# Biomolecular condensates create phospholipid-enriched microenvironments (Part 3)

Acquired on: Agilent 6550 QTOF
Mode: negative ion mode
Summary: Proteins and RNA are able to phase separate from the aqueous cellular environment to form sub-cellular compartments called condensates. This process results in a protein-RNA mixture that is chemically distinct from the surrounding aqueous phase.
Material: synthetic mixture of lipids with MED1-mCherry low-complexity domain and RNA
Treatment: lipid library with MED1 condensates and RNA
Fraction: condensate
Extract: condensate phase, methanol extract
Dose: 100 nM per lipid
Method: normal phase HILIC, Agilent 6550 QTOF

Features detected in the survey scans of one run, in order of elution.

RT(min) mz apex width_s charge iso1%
18.10 277.028 1.0e4 66 - -
18.12 521.035 2.1e4 64 - -
18.12 263.012 1.7e4 64 - -
18.12 195.025 1.5e4 75 - -
18.12 440.948 1.1e4 71 - -
18.12 183.064 1.0e4 94 - -
18.12 603.037 8.6e3 63 - -
18.13 390.036 1.6e4 100 - -
18.13 685.040 5.7e3 7 - -
18.15 253.144 2.1e4 126 - -
18.15 83.011 8.5e3 101 - -
18.18 190.999 9.9e3 102 - -
18.18 655.420 9.6e3 96 - -
18.20 422.994 1.0e4 66 - -
18.21 469.028 3.8e4 53 - -
18.21 61.018 1.8e4 119 - -
18.23 254.961 3.2e4 134 - -
18.23 358.946 1.7e4 87 - -
18.23 336.964 1.4e4 99 - -
18.23 504.997 8.5e3 56 - -
18.25 345.012 1.9e4 53 - -
18.25 44.997 1.8e4 118 - -
18.25 195.139 9.0e3 103 - -
18.25 395.244 6.6e3 7 - -
18.28 181.009 2.2e4 82 - -
18.28 340.993 1.7e4 98 - -
18.28 137.027 6.1e3 14 - -
18.30 439.032 3.7e4 82 1 17
18.30 258.989 9.6e3 93 - -
18.30 227.040 5.6e3 11 - -
18.31 240.132 9.5e3 102 - -
18.31 418.967 7.4e3 88 - -
18.31 522.951 7.1e3 40 - -
18.33 251.129 3.4e4 160 - -
18.33 249.149 1.1e4 93 - -
18.33 323.147 7.3e3 5 - -
18.33 375.178 6.1e3 10 - -
18.35 195.066 1.0e4 106 - -
18.41 418.912 7.7e3 96 - -
18.41 182.981 6.6e3 7 - -
18.43 391.173 1.6e4 108 - -
18.45 375.179 5.7e3 39 - -
18.46 268.979 7.7e3 100 - -
18.48 265.109 1.2e4 101 - -
18.48 181.087 8.0e3 97 - -
18.50 183.033 7.0e3 49 - -
18.51 182.985 6.6e3 8 - -
18.53 213.038 1.7e4 101 - -
18.56 244.984 1.8e4 121 - -
18.56 137.027 7.3e3 43 - -
18.56 369.192 5.9e3 35 - -
18.59 109.997 1.4e4 114 - -
18.61 167.071 6.2e3 31 - -
18.63 236.141 1.7e4 119 - -
18.63 396.930 1.2e4 95 - -
18.63 405.186 7.2e3 71 - -
18.64 255.962 5.5e3 6 - -
18.64 513.067 4.9e3 10 - -
18.64 151.077 4.5e3 16 - -
18.66 349.063 2.8e4 137 - -
18.66 90.986 1.7e4 115 - -
18.66 194.090 6.4e3 38 - -
18.70 96.977 2.7e4 128 - -
18.70 980.016 9.6e3 110 - -
18.70 182.986 6.5e3 13 - -
18.71 327.946 6.1e3 17 - -
18.73 415.109 6.5e3 22 - -
18.73 440.034 5.5e3 9 - -
18.74 194.989 1.3e4 113 - -
18.74 72.993 6.7e3 21 - -
18.76 131.035 3.2e4 148 - -
18.76 115.077 6.5e3 33 - -
18.76 280.965 5.1e3 7 - -
18.78 136.992 1.8e4 117 - -
18.78 227.202 1.4e4 117 - -
18.79 1035.993 5.6e3 20 - -
18.79 324.920 5.1e3 23 - -
18.81 313.931 2.2e4 21 - -
18.81 208.142 5.9e3 32 - -
18.81 250.148 5.8e3 27 - -
18.81 391.908 5.8e3 12 - -
18.81 373.062 4.9e3 17 - -
18.83 251.093 2.3e4 64 - -
18.83 211.134 1.7e4 121 - -
18.83 199.171 1.3e4 113 - -
18.83 197.958 5.3e3 16 - -
18.83 267.123 4.3e3 9 - -
18.84 129.056 1.6e4 57 - -
18.84 368.962 8.4e3 16 - -
18.84 129.092 7.1e3 40 - -
18.84 154.063 5.5e3 19 - -
18.84 225.023 5.0e3 7 - -
18.84 376.988 4.3e3 9 - -
18.86 68.996 2.4e4 124 - -
18.86 121.031 1.4e4 116 - -
18.86 267.086 1.1e4 108 - -
18.86 199.134 9.3e3 108 - -
18.86 185.155 5.9e3 27 - -
18.86 395.244 5.4e3 23 - -
18.86 42.002 5.1e3 19 - -
